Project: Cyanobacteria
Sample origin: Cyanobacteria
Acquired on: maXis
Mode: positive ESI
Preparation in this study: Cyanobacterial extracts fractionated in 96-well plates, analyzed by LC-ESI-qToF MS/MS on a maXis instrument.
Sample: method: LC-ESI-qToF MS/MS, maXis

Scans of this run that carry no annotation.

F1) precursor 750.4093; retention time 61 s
693.3091 / 46;
694.3122 / 24;
695.3096 / 25;
709.3398 / 1000;
710.3420 / 461;
711.3388 / 485;
712.3409 / 180;
713.3421 / 43

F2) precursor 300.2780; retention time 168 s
140.1425 / 84;
145.0996 / 48;
162.9718 / 156;
177.1120 / 45;
197.9736 / 43;
201.0519 / 45;
206.9903 / 48;
219.1023 / 77;
220.1020 / 157;
235.1646 / 49;
240.9887 / 83;
241.9901 / 50;
243.0873 / 46;
253.2483 / 44;
257.2445 / 49;
258.9846 / 53;
263.7365 / 111;
271.0725 / 61;
275.2033 / 45;
277.0028 / 49;
278.1866 / 48;
300.2758 / 1000

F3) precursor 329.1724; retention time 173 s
135.0457 / 101;
145.0254 / 109;
166.9637 / 118;
171.8570 / 86;
202.0721 / 113;
211.1488 / 105;
213.0938 / 105;
214.9135 / 84;
227.0635 / 86;
247.0444 / 90;
250.3053 / 107;
255.1048 / 97;
258.1496 / 94;
264.1187 / 94;
286.1199 / 113;
291.1885 / 90;
298.0206 / 103;
302.1440 / 92;
311.1565 / 145;
327.0761 / 101;
327.1319 / 135;
329.1728 / 1000

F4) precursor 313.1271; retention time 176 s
141.0741 / 78;
149.0168 / 65;
149.0581 / 68;
152.9457 / 70;
208.1834 / 65;
209.0786 / 58;
210.0801 / 117;
213.0761 / 62;
216.1056 / 60;
218.1114 / 68;
247.1633 / 72;
253.1979 / 63;
264.0864 / 69;
273.9245 / 62;
277.1522 / 60;
278.1139 / 65;
288.0117 / 70;
292.9846 / 58;
294.9296 / 86;
300.8136 / 81;
311.1465 / 195;
313.1257 / 1000

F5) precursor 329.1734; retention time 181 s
135.0825 / 49;
155.1102 / 53;
167.0664 / 47;
175.0704 / 54;
213.0705 / 58;
215.1291 / 58;
217.1216 / 54;
223.1005 / 57;
246.0502 / 53;
254.9899 / 54;
259.1318 / 51;
263.1359 / 52;
267.0959 / 63;
269.1601 / 53;
282.1674 / 51;
287.1227 / 118;
287.2247 / 50;
287.7680 / 49;
288.1279 / 68;
291.1301 / 52;
327.1421 / 344;
329.1718 / 1000

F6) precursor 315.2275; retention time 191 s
136.0817 / 65;
137.0586 / 75;
153.0897 / 70;
159.0266 / 62;
162.9726 / 62;
169.1182 / 75;
184.0335 / 62;
235.1387 / 70;
236.0735 / 70;
236.1347 / 63;
237.1452 / 76;
245.0685 / 91;
247.2387 / 73;
253.0082 / 81;
260.0208 / 73;
279.0876 / 62;
285.1750 / 78;
296.2542 / 83;
299.1132 / 106;
313.1734 / 208;
313.1994 / 255;
315.2253 / 1000

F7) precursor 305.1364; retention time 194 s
128.0700 / 74;
134.9577 / 77;
161.0986 / 74;
178.8139 / 87;
180.0936 / 75;
183.0732 / 72;
199.1178 / 80;
209.1031 / 77;
231.1542 / 90;
236.1464 / 80;
244.1469 / 72;
245.1145 / 75;
248.1283 / 72;
249.1508 / 77;
250.0752 / 80;
261.0872 / 75;
279.0954 / 136;
282.0907 / 77;
302.8949 / 80;
303.1054 / 72;
303.1520 / 129;
305.1366 / 1000

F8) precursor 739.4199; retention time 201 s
133.9815 / 60;
163.0775 / 73;
209.1175 / 55;
270.1918 / 60;
281.0254 / 62;
359.1516 / 59;
376.8851 / 60;
381.2027 / 1000;
382.2016 / 305;
383.1773 / 63;
383.2080 / 135;
399.2099 / 62;
404.8091 / 59;
470.2608 / 55;
482.7991 / 55;
486.3215 / 59;
564.2792 / 63;
569.9620 / 69;
578.3314 / 56;
659.1981 / 59;
675.2479 / 67;
705.3712 / 58

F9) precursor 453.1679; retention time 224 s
193.0846 / 64;
203.1064 / 75;
215.1210 / 91;
234.9313 / 75;
235.0686 / 73;
309.1696 / 80;
323.2008 / 64;
324.2357 / 87;
352.8138 / 84;
371.8837 / 80;
382.2213 / 86;
393.2255 / 69;
400.0788 / 89;
411.1254 / 71;
415.0532 / 64;
451.2101 / 44;
453.1657 / 1000

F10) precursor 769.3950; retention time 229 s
115.0472 / 98;
155.0932 / 87;
226.9485 / 83;
274.1389 / 85;
297.1418 / 83;
341.2170 / 78;
351.2155 / 89;
355.1821 / 250;
356.1974 / 80;
358.1835 / 78;
437.0915 / 92;
437.1907 / 1000;
438.1976 / 195;
439.1930 / 125;
528.5231 / 80;
574.1902 / 80;
599.0039 / 85;
604.7949 / 87;
619.8154 / 105;
692.0835 / 80;
693.3773 / 85;
701.3714 / 80

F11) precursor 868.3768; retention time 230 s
155.1105 / 50;
226.9496 / 62;
233.1498 / 68;
237.1233 / 57;
258.0281 / 64;
306.2087 / 60;
327.1554 / 64;
403.1335 / 54;
424.8943 / 58;
437.1907 / 113;
439.2097 / 94;
449.2033 / 57;
450.1487 / 62;
453.1683 / 1000;
454.1267 / 115;
454.1699 / 342;
455.1641 / 369;
456.1646 / 107;
457.1430 / 60;
759.4239 / 62;
805.2278 / 52;
852.8204 / 52

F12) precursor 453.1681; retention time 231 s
196.0214 / 63;
197.1376 / 47;
213.0214 / 67;
216.1262 / 73;
237.1174 / 47;
291.0632 / 53;
295.8945 / 53;
311.2551 / 61;
318.8999 / 47;
323.1541 / 53;
331.0442 / 55;
341.2317 / 58;
356.0811 / 46;
358.8807 / 48;
372.9781 / 66;
375.1723 / 51;
397.1858 / 55;
398.0946 / 51;
405.3546 / 48;
418.1769 / 56;
451.2180 / 99;
453.1691 / 1000

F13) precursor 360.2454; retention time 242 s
133.0982 / 585;
217.1949 / 494;
225.0342 / 468;
228.0057 / 494;
277.0456 / 624;
280.0484 / 494;
302.9535 / 494;
326.8667 / 610;
330.1349 / 507;
357.2188 / 481;
358.1938 / 1000;
360.2477 / 831

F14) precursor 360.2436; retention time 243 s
152.9636 / 231;
176.1305 / 225;
191.1087 / 349;
214.9218 / 260;
241.0866 / 225;
243.0995 / 249;
243.2112 / 243;
273.1471 / 225;
282.2843 / 237;
297.1685 / 254;
299.1583 / 266;
341.2748 / 213;
360.2383 / 1000

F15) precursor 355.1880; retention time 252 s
52.0433 / 45;
140.1418 / 46;
142.1255 / 46;
148.9900 / 44;
198.1250 / 60;
201.1253 / 42;
202.8905 / 44;
235.9967 / 55;
253.1692 / 42;
253.9044 / 46;
267.1677 / 52;
273.0587 / 60;
277.1744 / 68;
288.9255 / 48;
290.8964 / 52;
295.0832 / 47;
295.1612 / 59;
305.1437 / 52;
309.1725 / 43;
319.1412 / 44;
334.0306 / 44;
355.1902 / 1000

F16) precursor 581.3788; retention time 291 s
155.0533 / 43;
185.0579 / 53;
210.0886 / 41;
291.1874 / 46;
292.1979 / 61;
311.1647 / 54;
313.1733 / 1000;
313.2275 / 47;
313.2723 / 46;
314.1773 / 228;
315.1796 / 62;
323.1464 / 52;
333.1944 / 44;
343.1787 / 46;
344.1794 / 42;
441.1989 / 46;
478.1661 / 52;
522.7592 / 57;
555.3511 / 45;
561.3753 / 141;
562.3829 / 84;
563.0035 / 42

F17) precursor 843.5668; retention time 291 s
307.1583 / 227;
308.1647 / 62;
309.3439 / 49;
311.1387 / 42;
313.1705 / 217;
314.1763 / 42;
325.1677 / 198;
326.1654 / 98;
326.2054 / 53;
327.1803 / 47;
339.8135 / 42;
343.1887 / 91;
344.1749 / 40;
438.2441 / 52;
575.3621 / 1000;
576.3638 / 382;
577.3590 / 162;
577.4499 / 52;
581.3829 / 93;
623.4069 / 57;
715.4235 / 59;
767.3141 / 46

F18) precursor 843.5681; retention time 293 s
155.1178 / 60;
292.6847 / 54;
307.1602 / 593;
308.1634 / 221;
313.1707 / 195;
325.1676 / 431;
343.1789 / 89;
346.1681 / 48;
375.1640 / 44;
410.2776 / 49;
455.2892 / 46;
469.0016 / 60;
575.3610 / 1000;
576.3633 / 447;
577.3631 / 73;
578.3687 / 104;
581.3757 / 81;
597.3413 / 67;
613.2864 / 46;
671.3440 / 54;
797.7109 / 51;
839.4177 / 48

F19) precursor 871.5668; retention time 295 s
245.0492 / 85;
304.1153 / 63;
312.2243 / 69;
312.9070 / 90;
313.1725 / 1000;
314.1789 / 133;
315.1797 / 68;
332.1670 / 63;
332.9618 / 69;
444.1425 / 77;
457.2445 / 64;
567.8921 / 69;
597.3525 / 117;
599.3493 / 85;
603.2578 / 64;
603.3582 / 837;
604.3530 / 299;
727.2847 / 72;
739.3464 / 64;
740.4074 / 68;
743.3835 / 71;
814.7256 / 69

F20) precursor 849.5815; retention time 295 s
291.1909 / 23;
307.1653 / 28;
311.1526 / 27;
313.1748 / 1000;
314.1765 / 201;
315.1796 / 40;
575.3572 / 30;
576.3542 / 27;
577.3635 / 29;
579.3528 / 31;
581.3773 / 338;
582.3774 / 111;
583.3792 / 27;
597.3282 / 24

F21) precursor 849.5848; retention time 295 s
291.1898 / 34;
292.1995 / 22;
311.1520 / 41;
313.1739 / 1000;
314.1768 / 210;
315.1774 / 24;
576.3545 / 37;
581.3766 / 338;
582.3790 / 61;
583.3892 / 54;
597.3480 / 32

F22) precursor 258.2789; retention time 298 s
98.0089 / 93;
130.9716 / 69;
132.9056 / 57;
132.9515 / 52;
173.0566 / 49;
174.9679 / 76;
179.9629 / 65;
180.1472 / 74;
180.9441 / 52;
183.0787 / 57;
189.1619 / 70;
189.1880 / 53;
192.8436 / 73;
200.0148 / 57;
205.0650 / 55;
220.0349 / 73;
240.0642 / 59;
256.2603 / 52;
256.2978 / 170;
258.2788 / 1000

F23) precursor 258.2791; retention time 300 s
121.0079 / 48;
128.1152 / 51;
133.0824 / 54;
156.0687 / 67;
167.9115 / 57;
189.1634 / 61;
201.0831 / 45;
207.1796 / 61;
220.9482 / 67;
221.0784 / 62;
238.2323 / 61;
240.9852 / 45;
256.1390 / 53;
256.2558 / 82;
256.2991 / 36;
258.2794 / 1000

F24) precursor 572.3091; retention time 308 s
179.0512 / 24;
193.0678 / 35;
217.9266 / 31;
221.0904 / 26;
235.0991 / 24;
237.1021 / 28;
254.1492 / 55;
269.2118 / 25;
270.9224 / 25;
281.2430 / 36;
298.9356 / 38;
313.1576 / 92;
321.1756 / 27;
353.1473 / 28;
368.1739 / 36;
433.1477 / 27;
458.8174 / 27;
469.2999 / 25;
550.5272 / 28;
562.7686 / 32;
570.3768 / 28;
572.3112 / 1000

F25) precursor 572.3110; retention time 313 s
107.0511 / 14;
149.0227 / 28;
150.0513 / 11;
179.0565 / 9;
221.0879 / 12;
222.0960 / 14;
225.0531 / 17;
235.0956 / 16;
258.0819 / 10;
282.1493 / 9;
312.1713 / 9;
313.1499 / 36;
314.1636 / 12;
325.1830 / 21;
340.1359 / 9;
353.1566 / 13;
425.1313 / 10;
443.2232 / 18;
498.5101 / 9;
555.2401 / 11;
569.3220 / 16;
572.3089 / 1000

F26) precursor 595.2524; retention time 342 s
143.0693 / 53;
155.1106 / 62;
178.1097 / 47;
182.0813 / 45;
215.1297 / 70;
226.9548 / 75;
256.9617 / 45;
291.0904 / 54;
312.1547 / 46;
317.2175 / 54;
327.1971 / 49;
339.2495 / 149;
410.2339 / 50;
478.2933 / 46;
514.0912 / 51;
515.1207 / 45;
524.6093 / 50;
592.3189 / 65;
593.1682 / 47;
593.3314 / 83;
593.3685 / 47;
595.2521 / 1000

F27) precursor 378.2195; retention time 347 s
158.9286 / 71;
161.1316 / 71;
176.0305 / 84;
187.9855 / 81;
209.0688 / 94;
215.1733 / 75;
225.1512 / 81;
243.9386 / 71;
263.1234 / 63;
265.1742 / 66;
265.9429 / 100;
285.0941 / 68;
292.8892 / 62;
293.1754 / 66;
299.1624 / 76;
313.0200 / 79;
313.0447 / 92;
314.9915 / 65;
331.1163 / 63;
337.1700 / 66;
343.1459 / 88;
378.2200 / 1000

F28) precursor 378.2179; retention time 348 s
141.0243 / 60;
148.9924 / 62;
166.0853 / 51;
169.0144 / 51;
195.1192 / 46;
266.1244 / 39;
276.9333 / 53;
280.2652 / 52;
293.1682 / 38;
295.1686 / 54;
297.1620 / 42;
300.9169 / 38;
319.1553 / 40;
319.1908 / 55;
320.9569 / 44;
321.2101 / 38;
333.2089 / 54;
335.0315 / 42;
335.0643 / 59;
343.2156 / 39;
353.8418 / 42;
378.2183 / 1000

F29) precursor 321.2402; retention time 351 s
145.0996 / 45;
193.1615 / 38;
221.1492 / 33;
242.9260 / 31;
250.0564 / 33;
277.2133 / 37;
294.8986 / 43;
296.8739 / 42;
303.2354 / 92;
306.2119 / 45;
319.0024 / 33;
319.0913 / 40;
319.1396 / 101;
319.2241 / 123;
321.2406 / 1000

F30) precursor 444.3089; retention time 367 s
117.0710 / 56;
128.9612 / 52;
155.0656 / 56;
165.0940 / 67;
256.1259 / 56;
321.9095 / 67;
323.2250 / 56;
329.1033 / 53;
335.1772 / 53;
343.8868 / 67;
358.1112 / 53;
371.7752 / 72;
381.8741 / 64;
383.1688 / 64;
385.1871 / 58;
407.2072 / 57;
432.7035 / 64;
441.2620 / 245;
441.7632 / 225;
442.2692 / 77;
442.7660 / 77;
444.3080 / 1000

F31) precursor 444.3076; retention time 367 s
81.9081 / 67;
133.0846 / 73;
165.0968 / 93;
172.1023 / 98;
187.0860 / 85;
237.1355 / 76;
258.1367 / 75;
288.9412 / 69;
303.1376 / 73;
306.9474 / 98;
319.2124 / 65;
331.1814 / 75;
395.8814 / 91;
396.8324 / 75;
397.8361 / 80;
399.2625 / 75;
407.1794 / 71;
438.5277 / 80;
441.2577 / 267;
441.7657 / 278;
442.7766 / 65;
444.3085 / 1000

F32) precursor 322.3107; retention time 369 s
95.0835 / 56;
123.1144 / 78;
124.1168 / 52;
133.1030 / 59;
136.1373 / 64;
157.1422 / 56;
160.1327 / 60;
161.1341 / 57;
177.1599 / 106;
184.1630 / 51;
204.0261 / 52;
210.1869 / 49;
235.2002 / 93;
242.2783 / 52;
242.9790 / 49;
245.0776 / 48;
247.1320 / 48;
255.2510 / 51;
264.9312 / 51;
266.2513 / 55;
280.2589 / 53;
322.3086 / 1000

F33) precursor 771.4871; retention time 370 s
121.0646 / 49;
133.9791 / 59;
148.9607 / 46;
158.9660 / 51;
199.1374 / 43;
226.9550 / 46;
282.9068 / 47;
362.9254 / 48;
369.2505 / 44;
448.9073 / 57;
458.8971 / 53;
516.7694 / 44;
633.8706 / 46;
658.7686 / 55;
671.2557 / 53;
691.3124 / 51;
698.4580 / 48;
715.3964 / 57;
729.2556 / 51;
768.5986 / 47;
769.5229 / 48;
771.4839 / 1000

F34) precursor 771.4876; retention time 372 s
130.0032 / 62;
247.1165 / 45;
269.2182 / 50;
330.7472 / 44;
391.8174 / 46;
397.2491 / 43;
430.9424 / 112;
571.8413 / 46;
595.0259 / 43;
598.0494 / 45;
604.0119 / 50;
635.8277 / 46;
669.7831 / 43;
695.2284 / 46;
699.1961 / 55;
718.5688 / 47;
721.4099 / 52;
767.5193 / 59;
768.5477 / 85;
768.9479 / 52;
769.0251 / 59;
771.4873 / 1000

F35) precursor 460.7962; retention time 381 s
125.1343 / 419;
133.0892 / 430;
134.0899 / 465;
225.8833 / 582;
252.1001 / 442;
307.1636 / 640;
315.1836 / 628;
335.0063 / 430;
336.3044 / 419;
337.8683 / 442;
375.1603 / 465;
377.1984 / 488;
382.1351 / 651;
383.0889 / 407;
410.2051 / 546;
420.1799 / 698;
424.2831 / 419;
433.1884 / 465;
441.3246 / 477;
448.8615 / 407;
458.2371 / 407;
458.3405 / 1000

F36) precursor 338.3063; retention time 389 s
107.0845 / 55;
113.0981 / 69;
133.0597 / 57;
165.1227 / 55;
207.1026 / 55;
215.1890 / 75;
221.1321 / 55;
222.1840 / 81;
226.2153 / 109;
233.2019 / 55;
251.2088 / 60;
258.9342 / 55;
267.2661 / 58;
289.7340 / 63;
336.2577 / 54;
338.3065 / 1000

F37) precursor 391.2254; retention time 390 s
121.1023 / 883;
169.0485 / 633;
196.1665 / 650;
201.1287 / 767;
202.8967 / 617;
224.9725 / 733;
269.1729 / 1000;
306.2546 / 667;
344.1759 / 667;
345.2401 / 733;
369.1587 / 833;
375.0571 / 600

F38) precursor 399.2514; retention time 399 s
121.0691 / 96;
122.0917 / 87;
133.0731 / 123;
147.0770 / 116;
201.1648 / 85;
213.9748 / 89;
221.1463 / 116;
279.1335 / 121;
299.9096 / 98;
303.0370 / 79;
310.1249 / 96;
311.1913 / 94;
313.2064 / 98;
352.1778 / 87;
359.2383 / 91;
373.1889 / 123;
382.3177 / 79;
392.0533 / 85;
396.2178 / 116;
397.2862 / 79;
397.7315 / 100;
399.2484 / 1000

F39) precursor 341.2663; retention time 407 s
107.0924 / 58;
128.8867 / 46;
152.9539 / 54;
177.1147 / 50;
204.9594 / 54;
207.1030 / 38;
213.9486 / 45;
226.9613 / 40;
256.7443 / 38;
261.1061 / 38;
271.1414 / 50;
282.2746 / 45;
292.9043 / 47;
298.1440 / 60;
301.1862 / 54;
321.1459 / 48;
321.2458 / 44;
325.3145 / 46;
327.2018 / 46;
339.2033 / 72;
339.2562 / 74;
341.2664 / 1000

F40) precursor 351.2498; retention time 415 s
111.1149 / 57;
113.0788 / 54;
129.1037 / 91;
142.0947 / 58;
150.0291 / 58;
151.0967 / 115;
161.1365 / 75;
185.0579 / 73;
214.9250 / 56;
227.1293 / 72;
231.9084 / 70;
245.1179 / 64;
251.0078 / 60;
265.2389 / 64;
275.0256 / 54;
284.9124 / 61;
289.1339 / 53;
307.1496 / 57;
334.2489 / 69;
349.1829 / 332;
349.2888 / 107;
351.2497 / 1000

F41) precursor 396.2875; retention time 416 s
135.1150 / 91;
177.0962 / 65;
233.1466 / 102;
246.7190 / 91;
252.8653 / 70;
263.1749 / 83;
277.9312 / 69;
294.1540 / 86;
310.1531 / 69;
314.1688 / 81;
316.9016 / 84;
317.9547 / 79;
321.2923 / 100;
330.1824 / 79;
333.7651 / 76;
335.1701 / 76;
345.1949 / 76;
363.1116 / 79;
378.3279 / 72;
393.2701 / 86;
394.2145 / 121;
396.2859 / 1000

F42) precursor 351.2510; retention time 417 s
101.0047 / 45;
130.0484 / 58;
131.0011 / 37;
133.0843 / 41;
147.0891 / 47;
151.0955 / 85;
159.9765 / 41;
200.1583 / 42;
262.8683 / 51;
269.1296 / 40;
309.2109 / 43;
312.3616 / 40;
313.1677 / 40;
321.1531 / 37;
331.3004 / 44;
333.2394 / 47;
333.7323 / 47;
335.2684 / 41;
349.1786 / 857;
349.2613 / 41;
349.2876 / 42;
351.2497 / 1000

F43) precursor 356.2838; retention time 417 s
155.0409 / 247;
157.9164 / 237;
195.0998 / 207;
220.9333 / 242;
220.9658 / 247;
247.2507 / 263;
249.9148 / 187;
268.1641 / 242;
270.8989 / 217;
272.8778 / 197;
286.9147 / 192;
297.1861 / 227;
297.2478 / 217;
303.1791 / 202;
315.9174 / 182;
354.0291 / 258;
356.2824 / 1000

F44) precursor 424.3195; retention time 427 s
103.0593 / 48;
133.1075 / 57;
177.1121 / 34;
220.9274 / 41;
261.1351 / 47;
272.9041 / 46;
283.0610 / 34;
294.9362 / 36;
304.8934 / 59;
313.2170 / 39;
352.1443 / 39;
353.1534 / 47;
356.1744 / 35;
356.2833 / 34;
358.8839 / 35;
365.2271 / 43;
370.0735 / 36;
381.2406 / 37;
403.8208 / 50;
418.0216 / 36;
422.2192 / 41;
424.3177 / 1000

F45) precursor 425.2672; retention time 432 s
121.0630 / 105;
142.0758 / 80;
220.1414 / 66;
233.0647 / 83;
238.8212 / 72;
257.1146 / 69;
277.9613 / 66;
285.0706 / 91;
288.9193 / 83;
301.8951 / 63;
324.2353 / 60;
331.0439 / 63;
342.1843 / 81;
354.1605 / 75;
383.2176 / 78;
403.1375 / 71;
423.3163 / 61;
425.2650 / 1000

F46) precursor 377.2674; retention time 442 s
133.0665 / 58;
158.9590 / 121;
160.8818 / 52;
195.1281 / 63;
200.9706 / 74;
238.9015 / 52;
242.9235 / 56;
248.0249 / 53;
285.2323 / 59;
293.0974 / 53;
304.2654 / 55;
330.1036 / 58;
331.1965 / 52;
337.1888 / 74;
358.2780 / 60;
361.2754 / 52;
362.2710 / 55;
374.3010 / 85;
375.1299 / 52;
375.2510 / 147;
375.3078 / 107;
377.2667 / 1000

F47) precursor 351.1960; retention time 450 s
114.0650 / 53;
128.9680 / 41;
135.9537 / 57;
151.0998 / 64;
151.1550 / 63;
155.0731 / 50;
156.1755 / 48;
168.9755 / 49;
210.2010 / 40;
218.0318 / 58;
245.1895 / 44;
264.1540 / 46;
281.1822 / 45;
291.1894 / 186;
292.1863 / 62;
293.1989 / 53;
326.1370 / 52;
337.1587 / 41;
348.2818 / 43;
349.1817 / 264;
349.2782 / 41;
351.1959 / 1000

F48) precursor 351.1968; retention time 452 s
95.0892 / 94;
113.8652 / 63;
156.1754 / 66;
165.1120 / 84;
210.1145 / 109;
214.9862 / 70;
218.1699 / 71;
243.2021 / 84;
286.1633 / 70;
289.8991 / 70;
291.1907 / 258;
292.1957 / 127;
307.8613 / 66;
309.2239 / 147;
313.3049 / 81;
318.1568 / 108;
326.9461 / 66;
335.2916 / 94;
336.3296 / 93;
349.1828 / 469;
349.3025 / 75;
351.1953 / 1000

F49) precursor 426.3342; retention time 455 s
123.0460 / 54;
132.9907 / 56;
158.9588 / 51;
213.1260 / 54;
220.9354 / 68;
288.9241 / 117;
289.1039 / 61;
307.1675 / 59;
312.8724 / 57;
333.2749 / 53;
337.2069 / 68;
337.8504 / 51;
350.0043 / 53;
368.9991 / 64;
380.3745 / 68;
391.3371 / 71;
423.2183 / 54;
423.3062 / 133;
424.2262 / 113;
424.2997 / 87;
426.3321 / 1000

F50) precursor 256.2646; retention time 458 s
127.1102 / 55;
131.0878 / 48;
155.1476 / 56;
156.0960 / 62;
163.1463 / 47;
196.1354 / 55;
208.0283 / 60;
211.0567 / 36;
211.9564 / 57;
214.1351 / 65;
231.1392 / 73;
256.2634 / 1000

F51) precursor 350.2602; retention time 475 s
151.1501 / 968;
160.1338 / 968;
172.8837 / 593;
214.9657 / 656;
239.2348 / 656;
249.0659 / 1000;
253.3147 / 906;
256.0940 / 703;
261.1703 / 890;
270.9348 / 593;
333.2488 / 546;
350.2642 / 562

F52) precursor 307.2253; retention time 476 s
114.9829 / 50;
136.0720 / 62;
153.0719 / 46;
155.1102 / 50;
183.1161 / 46;
191.1776 / 51;
220.9253 / 47;
233.1129 / 50;
234.1533 / 57;
235.1746 / 62;
243.9194 / 51;
259.2443 / 53;
260.2479 / 66;
287.2550 / 62;
305.0981 / 47;
305.1579 / 524;
305.2462 / 83;
307.2229 / 1000

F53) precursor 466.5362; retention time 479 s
151.1331 / 58;
153.0895 / 54;
197.9794 / 57;
228.2316 / 62;
242.2910 / 56;
262.9168 / 57;
273.0950 / 53;
289.1646 / 52;
299.2691 / 57;
299.8271 / 65;
358.1757 / 62;
390.3137 / 57;
398.2292 / 56;
405.8272 / 54;
408.7071 / 59;
412.2838 / 52;
414.7971 / 63;
463.2820 / 52;
463.7834 / 94;
464.2827 / 65;
464.7747 / 57;
466.5346 / 1000

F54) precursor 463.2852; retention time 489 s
107.9694 / 610;
141.1234 / 864;
157.1444 / 729;
158.9584 / 763;
160.0795 / 644;
205.0903 / 695;
209.0310 / 593;
219.0968 / 644;
223.0711 / 813;
259.9461 / 881;
261.1348 / 763;
269.9102 / 932;
326.8524 / 712;
329.2423 / 610;
428.2312 / 746;
440.1748 / 746;
460.2665 / 864;
461.2541 / 593;
461.3132 / 1000;
461.3974 / 475

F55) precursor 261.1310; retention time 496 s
139.0388 / 55;
164.8665 / 75;
167.0998 / 61;
186.1151 / 55;
195.1330 / 50;
198.1275 / 59;
209.0137 / 62;
221.1283 / 54;
258.2707 / 69;
259.0741 / 73;
259.1126 / 40;
259.2758 / 136;
261.1301 / 1000

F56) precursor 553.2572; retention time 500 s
142.0850 / 32;
151.0374 / 40;
157.9863 / 35;
159.1165 / 30;
173.0799 / 30;
241.1546 / 33;
247.1346 / 45;
265.1834 / 40;
265.9586 / 33;
271.1469 / 31;
323.2176 / 36;
378.2035 / 37;
407.2310 / 33;
419.1813 / 59;
429.3357 / 30;
466.7624 / 33;
489.4599 / 31;
499.3772 / 37;
518.7845 / 43;
543.6219 / 30;
551.3527 / 131;
553.2555 / 1000

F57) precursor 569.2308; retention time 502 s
172.0968 / 76;
173.0746 / 151;
226.9492 / 408;
233.0763 / 80;
233.1310 / 76;
249.1316 / 90;
294.9358 / 78;
299.9678 / 109;
362.9306 / 248;
367.0507 / 78;
367.2871 / 78;
387.7417 / 84;
404.2402 / 80;
430.9123 / 114;
441.2318 / 76;
528.8602 / 90;
529.1623 / 76;
529.3362 / 84;
530.2708 / 82;
559.8196 / 80;
566.7917 / 84;
569.2298 / 1000

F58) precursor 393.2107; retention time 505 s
107.0635 / 89;
144.0801 / 80;
167.0330 / 76;
187.1457 / 91;
228.2043 / 72;
241.1826 / 87;
251.0526 / 99;
258.9557 / 72;
285.1710 / 76;
289.0999 / 78;
299.2687 / 80;
301.1516 / 72;
304.8168 / 74;
314.3485 / 76;
325.1888 / 76;
333.1725 / 74;
346.2493 / 83;
362.1904 / 167;
390.1779 / 95;
391.2063 / 100;
391.2769 / 100;
393.2122 / 1000

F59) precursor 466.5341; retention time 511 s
129.9847 / 38;
242.2791 / 85;
273.0876 / 32;
312.2346 / 52;
329.2278 / 37;
339.2798 / 58;
350.2416 / 46;
368.1803 / 39;
381.3489 / 32;
393.8558 / 39;
396.9149 / 40;
405.3575 / 36;
418.2611 / 40;
419.1693 / 43;
423.2377 / 146;
433.3462 / 36;
463.2913 / 127;
463.3930 / 38;
463.7830 / 78;
464.2640 / 66;
464.2975 / 89;
466.5325 / 1000

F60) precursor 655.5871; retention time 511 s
129.9915 / 20;
131.0830 / 27;
230.9331 / 22;
234.1411 / 24;
339.2857 / 1000;
340.2900 / 177;
340.7151 / 23;
341.2952 / 108;
342.3036 / 21;
439.1523 / 22;
453.2524 / 23;
457.2399 / 21;
485.3033 / 24;
487.1729 / 21;
504.2814 / 21;
652.4340 / 21;
653.4208 / 39

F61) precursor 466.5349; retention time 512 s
129.9847 / 37;
145.0875 / 38;
179.1252 / 37;
232.0930 / 35;
242.2861 / 32;
265.9635 / 31;
268.9563 / 32;
273.0978 / 35;
332.9579 / 41;
338.1385 / 32;
365.3293 / 32;
388.3416 / 42;
408.2236 / 41;
415.2626 / 43;
425.2873 / 32;
426.6758 / 33;
463.2740 / 35;
463.2969 / 59;
463.7787 / 56;
464.3194 / 54;
465.0139 / 35;
466.5333 / 1000

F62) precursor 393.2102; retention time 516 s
149.0215 / 60;
195.1136 / 67;
202.0350 / 90;
269.2176 / 68;
279.2098 / 62;
294.1913 / 67;
300.8649 / 77;
303.2690 / 70;
327.9242 / 78;
348.0365 / 70;
360.7259 / 67;
372.3307 / 68;
374.3259 / 60;
376.1743 / 78;
377.2907 / 58;
380.0056 / 62;
390.2594 / 57;
390.3368 / 182;
391.1786 / 72;
391.2731 / 82;
391.3451 / 140;
393.2065 / 1000

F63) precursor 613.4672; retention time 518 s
123.0810 / 112;
158.9634 / 103;
187.0367 / 83;
226.9506 / 66;
264.9825 / 72;
412.3115 / 76;
491.2360 / 77;
528.3295 / 83;
568.4373 / 66;
570.8741 / 68;
611.4377 / 63;
613.4624 / 1000
